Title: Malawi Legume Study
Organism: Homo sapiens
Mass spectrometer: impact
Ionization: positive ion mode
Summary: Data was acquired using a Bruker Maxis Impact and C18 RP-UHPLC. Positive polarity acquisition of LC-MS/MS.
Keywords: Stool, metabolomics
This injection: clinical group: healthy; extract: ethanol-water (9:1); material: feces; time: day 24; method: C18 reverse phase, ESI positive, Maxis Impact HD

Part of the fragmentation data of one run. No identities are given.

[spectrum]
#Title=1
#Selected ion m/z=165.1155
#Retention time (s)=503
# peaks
1. 165.114,84
2. 151.068,6
3. 148.087,51
4. 137.095,5
5. 133.076,4
6. 125.076,12
7. 124.087,100
8. 124.060,8
9. 123.092,7
10. 119.976,4
11. 108.054,5
12. 107.061,9
13. 85.042,7
14. 83.062,16

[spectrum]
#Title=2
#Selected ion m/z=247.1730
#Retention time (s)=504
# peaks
1. 247.170,17
2. 206.142,4
3. 203.139,6
4. 165.112,8
5. 125.091,11
6. 124.088,100

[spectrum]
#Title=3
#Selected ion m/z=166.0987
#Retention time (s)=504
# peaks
1. 166.099,100
2. 148.086,10
3. 125.089,12
4. 125.071,7
5. 124.088,92
6. 124.054,4
7. 107.062,7
8. 83.062,5

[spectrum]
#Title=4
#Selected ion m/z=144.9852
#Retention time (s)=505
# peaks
1. 144.984,35
2. 133.964,4
3. 131.962,13
4. 123.969,5
5. 121.967,100
6. 104.047,5

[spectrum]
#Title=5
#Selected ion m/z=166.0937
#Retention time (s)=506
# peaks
1. 125.094,7
2. 125.071,7
3. 124.089,100
4. 120.082,7
5. 107.062,8

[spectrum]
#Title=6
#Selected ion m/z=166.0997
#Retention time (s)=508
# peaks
1. 166.099,100
2. 125.076,12
3. 124.088,77
4. 124.058,3
5. 107.061,4

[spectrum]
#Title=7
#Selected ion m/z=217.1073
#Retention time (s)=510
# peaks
1. 189.115,52
2. 182.097,66
3. 178.097,36
4. 169.137,60
5. 161.120,42
6. 157.028,38
7. 135.091,36
8. 133.032,40
9. 90.977,76
10. 82.945,48
11. 80.948,100

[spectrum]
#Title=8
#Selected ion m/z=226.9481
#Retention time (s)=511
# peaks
1. 211.091,7
2. 209.116,5
3. 209.089,19
4. 188.085,8
5. 186.103,7
6. 181.979,7
7. 179.832,6
8. 158.963,30
9. 153.994,6
10. 108.986,7
11. 107.059,8
12. 91.979,7
13. 90.977,100

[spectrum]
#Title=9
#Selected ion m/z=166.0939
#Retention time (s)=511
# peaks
1. 166.097,100
2. 149.073,4
3. 138.093,4
4. 125.078,17
5. 124.087,90
6. 124.066,9

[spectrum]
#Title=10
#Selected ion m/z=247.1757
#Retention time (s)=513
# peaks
1. 206.139,5
2. 189.110,10
3. 125.088,9
4. 124.087,100

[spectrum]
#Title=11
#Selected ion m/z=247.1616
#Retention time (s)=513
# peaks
1. 206.138,16
2. 206.101,4
3. 148.088,16
4. 125.088,8
5. 124.086,100

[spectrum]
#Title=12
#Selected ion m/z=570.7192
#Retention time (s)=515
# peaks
1. 570.722,100
2. 568.557,16
3. 568.420,10
4. 562.432,9
5. 443.016,9
6. 386.966,10
7. 338.123,10
8. 337.102,11
9. 285.828,9
10. 284.819,10
11. 242.851,12
12. 215.167,10
13. 215.145,13
14. 186.122,9
15. 184.887,9
16. 157.103,9
17. 97.071,9
18. 82.034,8

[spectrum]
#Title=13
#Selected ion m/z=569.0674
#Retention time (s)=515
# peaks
1. 566.425,62
2. 565.446,65
3. 553.577,58
4. 503.278,75
5. 424.722,65
6. 364.917,79
7. 362.928,79
8. 343.957,96
9. 311.312,60
10. 309.330,56
11. 300.228,62
12. 273.694,60
13. 186.121,100
14. 184.886,92
15. 157.123,83
16. 157.107,56
17. 126.028,67
18. 104.109,56

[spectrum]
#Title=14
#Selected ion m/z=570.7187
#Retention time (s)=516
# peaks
1. 570.721,100
2. 568.418,6
3. 567.583,6
4. 567.268,6
5. 551.564,7
6. 338.105,6
7. 320.742,6
8. 300.294,6
9. 267.177,6
10. 236.106,7
11. 215.147,11
12. 186.123,14
13. 175.137,8
14. 131.069,6
15. 117.089,8
16. 101.075,6
17. 90.976,11
18. 87.046,13

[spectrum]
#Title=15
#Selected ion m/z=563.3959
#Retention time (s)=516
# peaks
1. 561.524,12
2. 561.327,100
3. 560.873,9
4. 560.384,21
5. 338.283,15
6. 338.115,12
7. 337.102,17
8. 320.237,9
9. 311.312,9
10. 310.313,23
11. 293.206,9
12. 282.278,11
13. 194.980,9
14. 188.105,10
15. 184.890,13
16. 159.135,8
17. 158.965,10
18. 156.011,8

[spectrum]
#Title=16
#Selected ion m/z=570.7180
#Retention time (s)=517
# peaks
1. 570.717,100
2. 568.355,4
3. 564.005,3
4. 402.750,4
5. 351.229,4
6. 338.119,3
7. 273.206,4
8. 233.160,5
9. 233.034,4
10. 226.942,4
11. 223.124,4
12. 186.121,4
13. 185.894,5
14. 175.129,7
15. 139.073,4
16. 90.977,3
17. 87.041,4
18. 81.031,11

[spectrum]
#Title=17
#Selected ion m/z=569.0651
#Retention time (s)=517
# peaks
1. 565.456,34
2. 512.265,29
3. 506.291,32
4. 423.861,29
5. 409.775,28
6. 409.269,26
7. 311.319,27
8. 282.280,38
9. 273.193,44
10. 247.833,26
11. 235.968,28
12. 186.125,100
13. 182.890,44
14. 175.134,28
15. 171.010,26
16. 156.099,26
17. 117.092,93
18. 81.031,79

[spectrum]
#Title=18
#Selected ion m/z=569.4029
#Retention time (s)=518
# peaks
1. 567.390,34
2. 503.311,37
3. 423.291,34
4. 362.922,47
5. 337.099,66
6. 325.893,44
7. 319.948,38
8. 314.879,37
9. 313.325,40
10. 302.206,41
11. 300.283,51
12. 283.269,38
13. 267.852,37
14. 247.823,34
15. 226.948,78
16. 186.124,100
17. 157.102,69
18. 101.076,34

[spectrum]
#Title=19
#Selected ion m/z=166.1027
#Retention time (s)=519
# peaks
1. 148.088,8
2. 125.068,11
3. 124.086,100
4. 107.062,5
5. 83.061,6

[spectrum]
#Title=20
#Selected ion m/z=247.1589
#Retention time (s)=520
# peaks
1. 230.110,6
2. 207.143,6
3. 207.010,5
4. 206.148,9
5. 190.050,5
6. 189.081,5
7. 189.050,6
8. 188.106,7
9. 176.989,5
10. 166.116,6
11. 163.909,5
12. 161.080,5
13. 148.086,7
14. 125.087,5
15. 124.086,100
16. 84.063,6
17. 83.065,5
18. 80.944,5

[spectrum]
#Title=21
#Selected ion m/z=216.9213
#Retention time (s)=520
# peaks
1. 200.111,30
2. 199.134,44
3. 191.103,58
4. 189.101,24
5. 178.097,48
6. 177.134,41
7. 176.100,35
8. 175.128,38
9. 175.041,30
10. 173.059,26
11. 158.066,29
12. 148.082,36
13. 136.091,41
14. 136.054,38
15. 90.975,100
16. 80.948,88

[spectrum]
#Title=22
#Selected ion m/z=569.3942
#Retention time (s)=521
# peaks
1. 567.313,28
2. 566.560,27
3. 504.449,26
4. 496.324,39
5. 342.667,29
6. 267.187,32
7. 253.925,24
8. 244.166,28
9. 237.219,30
10. 226.951,92
11. 216.920,27
12. 215.143,61
13. 186.123,100
14. 184.890,35
15. 175.132,35
16. 117.090,35
17. 90.976,27
18. 81.031,86

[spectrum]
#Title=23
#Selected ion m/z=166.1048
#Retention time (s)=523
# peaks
1. 149.089,4
2. 148.086,11
3. 125.080,4
4. 124.086,100
5. 123.090,7
6. 107.061,11
7. 81.042,4

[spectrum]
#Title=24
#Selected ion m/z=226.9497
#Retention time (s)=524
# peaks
1. 225.203,7
2. 225.111,13
3. 189.992,8
4. 184.979,10
5. 184.103,14
6. 177.954,6
7. 158.963,34
8. 143.060,8
9. 130.063,10
10. 117.979,9
11. 90.976,100
12. 80.949,7

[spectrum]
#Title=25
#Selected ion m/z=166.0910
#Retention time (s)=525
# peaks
1. 148.082,8
2. 125.081,11
3. 124.087,100
4. 84.045,5

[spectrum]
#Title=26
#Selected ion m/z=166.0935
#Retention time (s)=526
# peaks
1. 166.096,100
2. 148.087,6
3. 125.071,10
4. 124.086,76
5. 120.081,3
6. 107.060,9

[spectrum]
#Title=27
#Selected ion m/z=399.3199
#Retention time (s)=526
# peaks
1. 397.286,100
2. 379.003,54
3. 352.794,48
4. 350.813,31
5. 312.309,42
6. 307.219,32
7. 299.163,69
8. 299.062,35
9. 284.815,71
10. 260.929,35
11. 250.989,40
12. 233.020,35
13. 184.890,91
14. 162.907,40
15. 129.996,31
16. 115.042,37
17. 90.977,34
18. 78.011,58

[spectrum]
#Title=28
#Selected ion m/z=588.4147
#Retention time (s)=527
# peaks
1. 586.472,24
2. 585.445,26
3. 512.177,23
4. 400.269,52
5. 387.240,28
6. 372.233,23
7. 331.235,24
8. 273.193,32
9. 247.841,36
10. 244.166,69
11. 233.170,31
12. 226.951,24
13. 216.922,31
14. 186.124,40
15. 184.889,25
16. 149.018,22
17. 117.093,100
18. 81.032,80

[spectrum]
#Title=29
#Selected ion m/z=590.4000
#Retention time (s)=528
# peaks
1. 590.401,100
2. 588.886,5
3. 588.623,6
4. 588.553,69
5. 588.387,8
6. 587.552,96
7. 505.341,4
8. 248.163,4
9. 247.826,9
10. 244.168,6
11. 233.176,4
12. 215.146,10
13. 186.122,8
14. 184.890,4
15. 175.131,12
16. 117.089,14
17. 99.077,4

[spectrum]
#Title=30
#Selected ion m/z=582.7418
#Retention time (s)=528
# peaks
1. 409.785,57
2. 400.766,56
3. 376.738,56
4. 368.798,48
5. 318.195,62
6. 258.169,57
7. 252.872,52
8. 231.056,59
9. 229.142,49
10. 220.052,48
11. 195.151,49
12. 186.127,100
13. 175.131,98
14. 161.124,51
15. 157.122,48
16. 117.087,57
17. 87.045,51
18. 81.032,92

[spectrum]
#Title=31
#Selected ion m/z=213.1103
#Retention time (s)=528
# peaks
1. 213.113,100
2. 195.120,8
3. 157.066,9
4. 147.085,9
5. 129.047,7
6. 95.061,6

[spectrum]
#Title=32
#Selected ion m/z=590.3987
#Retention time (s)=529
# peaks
1. 590.400,78
2. 588.553,49
3. 588.391,6
4. 587.550,100
5. 244.173,6
6. 186.125,9
7. 175.130,5
8. 117.092,7
9. 81.031,6

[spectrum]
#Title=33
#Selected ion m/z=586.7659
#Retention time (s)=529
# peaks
1. 583.401,46
2. 561.397,31
3. 553.855,28
4. 545.360,26
5. 417.249,26
6. 321.906,28
7. 313.201,54
8. 302.702,40
9. 302.202,33
10. 273.188,34
11. 255.162,36
12. 244.170,27
13. 226.954,33
14. 186.123,65
15. 175.134,100
16. 157.102,31
17. 117.091,70
18. 81.030,50

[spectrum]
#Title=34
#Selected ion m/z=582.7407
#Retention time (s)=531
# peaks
1. 580.385,53
2. 579.880,71
3. 579.718,76
4. 579.402,55
5. 319.225,61
6. 317.876,52
7. 299.305,55
8. 291.861,61
9. 273.207,61
10. 206.141,48
11. 195.970,100
12. 193.155,82
13. 173.115,48
14. 157.078,60
15. 117.093,69
16. 115.078,58
17. 99.059,53
18. 81.033,50

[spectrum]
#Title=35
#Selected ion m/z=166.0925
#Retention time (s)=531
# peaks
1. 125.085,7
2. 124.087,100
3. 107.060,9
4. 84.044,5

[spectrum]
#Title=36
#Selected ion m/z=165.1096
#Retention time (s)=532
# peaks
1. 165.113,87
2. 149.070,7
3. 148.084,11
4. 136.084,6
5. 126.085,4
6. 125.063,6
7. 125.049,4
8. 124.088,100
9. 122.067,4
10. 107.061,17
11. 83.061,9

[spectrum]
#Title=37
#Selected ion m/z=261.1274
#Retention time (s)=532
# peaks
1. 261.126,100
2. 245.140,6
3. 216.132,8
4. 203.033,5
5. 202.116,8
6. 195.070,10
7. 190.897,10
8. 181.119,9
9. 176.078,5
10. 163.112,11
11. 158.964,6
12. 148.014,7
13. 130.046,8
14. 126.024,9
15. 123.987,5
16. 117.052,6

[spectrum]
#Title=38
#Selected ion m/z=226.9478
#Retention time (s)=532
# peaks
1. 202.995,7
2. 184.991,14
3. 161.973,6
4. 161.118,4
5. 160.970,6
6. 158.963,23
7. 156.110,5
8. 119.978,9
9. 117.976,10
10. 90.977,100
11. 86.938,7

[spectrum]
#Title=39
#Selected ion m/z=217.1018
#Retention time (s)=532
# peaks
1. 217.104,100
2. 201.125,4
3. 190.903,6
4. 175.111,4
5. 172.063,6
6. 162.100,8
7. 159.071,11
8. 158.964,5
9. 156.825,6
10. 136.082,4
11. 135.089,4
12. 133.072,4
13. 126.067,3
14. 111.059,7
15. 90.975,12
16. 82.945,13
17. 80.950,17
18. 80.937,8

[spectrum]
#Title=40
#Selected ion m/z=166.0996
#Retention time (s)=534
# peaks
1. 166.097,100
2. 148.087,6
3. 125.092,7
4. 125.070,8
5. 124.086,92
6. 120.080,4

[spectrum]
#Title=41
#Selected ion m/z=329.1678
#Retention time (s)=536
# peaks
1. 327.334,26
2. 290.834,49
3. 283.164,37
4. 270.145,32
5. 268.082,31
6. 255.072,26
7. 217.053,27
8. 207.170,25
9. 207.122,100
10. 175.064,33
11. 165.207,38
12. 158.966,38
13. 149.058,62
14. 125.072,36
15. 124.087,49
16. 90.978,86
17. 87.067,24
18. 80.019,35

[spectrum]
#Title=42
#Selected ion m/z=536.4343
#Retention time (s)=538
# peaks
1. 536.437,100
2. 534.379,15
3. 445.376,20
4. 444.379,55
5. 388.315,16
6. 359.862,11
7. 337.103,17
8. 282.287,22
9. 196.123,11
10. 187.146,26
11. 184.884,14
12. 177.166,12
13. 170.026,12
14. 161.131,14
15. 133.101,15
16. 132.991,12
17. 131.083,11
18. 119.085,26

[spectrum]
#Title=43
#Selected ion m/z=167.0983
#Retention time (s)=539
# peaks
1. 167.097,38
2. 150.067,14
3. 139.086,8
4. 125.088,12
5. 124.087,100
6. 120.091,4
7. 115.963,5
8. 86.062,6
9. 84.042,8

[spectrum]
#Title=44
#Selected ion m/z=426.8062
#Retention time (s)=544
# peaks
1. 425.248,51
2. 425.211,61
3. 382.774,45
4. 310.852,63
5. 289.167,37
6. 261.107,36
7. 242.792,40
8. 226.956,100
9. 226.919,46
10. 219.137,57
11. 193.073,40
12. 190.905,88
13. 190.018,64
14. 165.091,43
15. 165.048,36
16. 163.100,42
17. 162.999,39
18. 90.975,88

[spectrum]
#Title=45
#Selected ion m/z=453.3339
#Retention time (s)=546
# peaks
1. 453.329,94
2. 451.273,10
3. 451.249,8
4. 420.383,7
5. 387.263,8
6. 382.959,8
7. 226.949,19
8. 218.932,10
9. 216.923,10
10. 187.035,100
11. 174.023,11
12. 170.035,8
13. 165.120,9
14. 158.947,7
15. 136.005,8
16. 132.994,11
17. 82.946,12
18. 80.948,7

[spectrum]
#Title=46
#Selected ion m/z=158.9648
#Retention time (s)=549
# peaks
1. 90.976,100

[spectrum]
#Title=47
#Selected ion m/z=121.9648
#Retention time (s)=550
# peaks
1. 121.966,100
2. 95.060,6

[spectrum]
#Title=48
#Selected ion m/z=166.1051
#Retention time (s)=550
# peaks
1. 148.089,9
2. 125.084,8
3. 124.087,100
4. 124.059,6
5. 107.061,4
6. 83.063,7

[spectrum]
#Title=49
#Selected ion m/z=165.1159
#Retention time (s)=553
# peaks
1. 165.113,79
2. 149.073,7
3. 149.055,6
4. 148.085,24
5. 148.064,5
6. 147.811,5
7. 147.097,5
8. 136.087,8
9. 126.092,5
10. 126.074,9
11. 125.086,18
12. 125.070,17
13. 124.087,100
14. 123.091,7
15. 123.071,5
16. 121.039,5
17. 85.048,6

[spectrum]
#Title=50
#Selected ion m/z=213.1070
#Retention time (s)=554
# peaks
1. 198.119,55
2. 197.085,74
3. 186.169,55
4. 173.097,74
5. 171.091,100
6. 168.079,55
7. 155.117,94
8. 152.006,97
9. 151.095,68
10. 133.091,74
11. 131.055,61

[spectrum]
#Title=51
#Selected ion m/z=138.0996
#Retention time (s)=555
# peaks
1. 138.103,100
2. 110.071,7

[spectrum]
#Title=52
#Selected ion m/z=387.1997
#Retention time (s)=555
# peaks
1. 387.200,100
2. 385.334,8
3. 385.283,16
4. 385.251,28
5. 385.204,7
6. 385.043,8
7. 342.777,9
8. 342.195,9
9. 341.189,16
10. 333.292,7
11. 318.992,13
12. 317.213,9
13. 259.011,7
14. 247.093,8
15. 195.966,8
16. 195.935,7
17. 135.003,8
18. 94.040,9

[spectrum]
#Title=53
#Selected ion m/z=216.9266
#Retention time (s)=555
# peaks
1. 215.131,36
2. 201.101,17
3. 200.130,27
4. 188.051,30
5. 160.087,19
6. 148.939,23
7. 148.011,17
8. 147.091,22
9. 117.070,25
10. 107.059,18
11. 90.975,17
12. 82.944,35
13. 80.948,100

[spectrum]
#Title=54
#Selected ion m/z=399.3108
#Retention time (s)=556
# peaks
1. 399.309,100
2. 397.332,4
3. 397.294,7
4. 397.171,4
5. 337.117,5
6. 320.022,4
7. 304.824,4
8. 295.901,4
9. 284.812,4
10. 273.079,4
11. 226.950,6
12. 184.889,12
13. 173.988,4
14. 162.996,4
15. 161.095,4
16. 149.099,5
17. 147.017,3
18. 89.060,6

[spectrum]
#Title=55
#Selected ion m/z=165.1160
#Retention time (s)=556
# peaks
1. 165.112,35
2. 149.091,6
3. 148.088,13
4. 126.076,5
5. 125.094,4
6. 125.070,9
7. 124.086,100
8. 84.023,4

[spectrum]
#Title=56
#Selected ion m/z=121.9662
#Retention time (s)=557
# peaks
1. 122.098,65
2. 121.966,100
3. 121.058,5
4. 120.981,5

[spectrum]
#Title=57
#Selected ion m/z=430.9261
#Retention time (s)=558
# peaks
1. 429.372,9
2. 429.315,39
3. 429.277,41
4. 428.303,22
5. 365.128,10
6. 333.135,8
7. 320.867,19
8. 318.956,8
9. 250.061,9
10. 243.960,14
11. 234.013,9
12. 226.950,100
13. 196.866,8
14. 184.890,8
15. 172.009,8
16. 158.965,18
17. 105.006,8
18. 90.977,52

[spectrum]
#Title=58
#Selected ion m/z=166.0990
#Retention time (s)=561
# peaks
1. 166.097,100
2. 149.068,3
3. 148.085,4
4. 125.073,9
5. 124.087,62
6. 84.044,4

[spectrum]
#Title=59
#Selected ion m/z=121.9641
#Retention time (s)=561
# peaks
1. 121.964,100
2. 83.059,8

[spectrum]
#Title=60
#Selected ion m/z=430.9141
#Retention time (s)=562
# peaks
1. 429.290,67
2. 429.226,9
3. 428.316,24
4. 404.228,10
5. 360.987,9
6. 316.958,11
7. 295.897,11
8. 258.006,11
9. 244.980,8
10. 226.953,100
11. 216.923,13
12. 182.899,10
13. 173.146,10
14. 158.965,37
15. 105.003,9
16. 95.047,8
17. 91.975,8
18. 90.976,35

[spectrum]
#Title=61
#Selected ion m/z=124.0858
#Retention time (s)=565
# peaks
1. 124.087,100
2. 83.060,2

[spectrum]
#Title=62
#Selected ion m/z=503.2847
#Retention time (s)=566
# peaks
1. 503.282,100
2. 501.408,8
3. 501.364,17
4. 483.295,7
5. 458.280,10
6. 457.273,7
7. 447.259,7
8. 399.226,7
9. 366.936,8
10. 365.133,13
11. 337.130,8
12. 301.214,8
13. 298.972,11
14. 293.960,8
15. 271.006,7
16. 244.034,8
17. 121.064,10
18. 110.038,8

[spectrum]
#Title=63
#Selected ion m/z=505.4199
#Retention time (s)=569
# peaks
1. 505.427,100
2. 503.406,16
3. 503.354,33
4. 503.283,98
5. 502.325,12
6. 457.270,8
7. 445.235,8
8. 437.242,8
9. 388.847,11
10. 337.093,10
11. 280.086,8
12. 253.879,11
13. 224.186,10
14. 175.155,8
15. 144.984,8
16. 115.065,8
17. 98.071,12
18. 85.030,9

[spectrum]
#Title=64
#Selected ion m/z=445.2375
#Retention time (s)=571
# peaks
1. 445.236,100
2. 443.334,64
3. 443.271,9
4. 443.237,5
5. 399.236,8
6. 399.048,4
7. 389.170,8
8. 315.176,5
9. 303.934,4
10. 276.156,4
11. 235.140,6
12. 233.057,4
13. 223.087,4
14. 212.022,4
15. 180.069,5
16. 174.923,5
17. 123.080,5
18. 123.039,4

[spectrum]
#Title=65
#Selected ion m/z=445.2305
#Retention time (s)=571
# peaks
1. 445.235,100
2. 443.330,34
3. 443.228,10
4. 443.190,4
5. 442.767,4
6. 442.363,4
7. 401.064,3
8. 399.238,5
9. 390.166,3
10. 379.281,3
11. 343.168,3
12. 331.945,5
13. 263.957,4
14. 226.954,4
15. 216.924,5
16. 184.891,4
17. 90.976,7
18. 87.979,4

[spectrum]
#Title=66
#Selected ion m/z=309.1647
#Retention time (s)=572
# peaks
1. 309.168,100
2. 307.172,66
3. 307.149,70
4. 307.101,59
5. 268.059,34
6. 254.048,30
7. 249.118,44
8. 213.982,30
9. 197.075,38
10. 195.973,61
11. 191.013,24
12. 174.012,30
13. 172.979,56
14. 153.090,29
15. 130.982,30
16. 117.070,43
17. 90.979,48
18. 80.947,38

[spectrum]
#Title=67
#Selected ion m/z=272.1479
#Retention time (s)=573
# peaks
1. 270.283,70
2. 257.140,15
3. 256.264,13
4. 231.126,26
5. 230.139,100
6. 229.749,26
7. 229.106,17
8. 201.104,13
9. 189.115,13
10. 188.104,14
11. 167.080,17
12. 166.124,12
13. 157.000,12
14. 148.081,42
15. 135.002,26
16. 131.059,10
17. 104.994,13
18. 80.945,13

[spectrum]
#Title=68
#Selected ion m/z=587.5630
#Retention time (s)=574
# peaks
1. 585.913,48
2. 585.288,63
3. 584.720,52
4. 584.464,48
5. 584.362,100
6. 584.068,82
7. 457.857,52
8. 420.882,63
9. 386.989,51
10. 321.911,51
11. 263.949,51
12. 254.051,52
13. 235.968,62
14. 226.953,68
15. 154.094,85
16. 152.965,48
17. 130.141,46
18. 90.980,55

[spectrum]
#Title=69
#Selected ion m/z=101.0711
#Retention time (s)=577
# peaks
1. 101.070,100
2. 83.085,11

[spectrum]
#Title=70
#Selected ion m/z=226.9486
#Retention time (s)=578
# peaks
1. 158.963,37
2. 90.977,100

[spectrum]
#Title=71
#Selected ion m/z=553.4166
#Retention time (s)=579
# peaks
1. 553.417,23
2. 551.628,64
3. 551.287,16
4. 550.631,100
5. 530.857,10
6. 511.862,9
7. 414.995,9
8. 360.033,9
9. 325.212,18
10. 298.345,12
11. 274.190,10
12. 257.997,10
13. 217.929,9
14. 216.923,21
15. 179.088,9
16. 158.966,17
17. 101.069,11
18. 80.948,10

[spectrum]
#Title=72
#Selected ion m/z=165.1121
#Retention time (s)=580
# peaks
1. 165.112,71
2. 149.112,4
3. 148.088,15
4. 147.096,7
5. 125.070,13
6. 125.049,4
7. 124.086,100
8. 123.086,8
9. 119.977,4
10. 107.061,5
11. 106.067,6
12. 84.043,4
13. 83.062,4

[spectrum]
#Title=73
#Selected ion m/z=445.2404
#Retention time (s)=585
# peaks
1. 445.238,100
2. 443.333,47
3. 443.225,4
4. 399.230,8
5. 390.235,4
6. 331.944,6
7. 317.203,4
8. 309.951,4
9. 307.152,6
10. 271.975,4
11. 263.958,4
12. 260.039,5
13. 233.024,4
14. 226.951,9
15. 161.019,5
16. 158.960,6
17. 152.069,4
18. 90.977,6

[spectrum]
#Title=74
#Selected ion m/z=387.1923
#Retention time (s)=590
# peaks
1. 385.287,68
2. 385.257,100
3. 385.202,49
4. 385.171,41
5. 353.167,20
6. 341.202,42
7. 329.168,25
8. 322.986,22
9. 297.979,18
10. 283.183,21
11. 283.155,26
12. 277.209,21
13. 213.110,19
14. 195.969,27
15. 184.883,26
16. 169.032,49
17. 113.067,23
18. 80.947,19
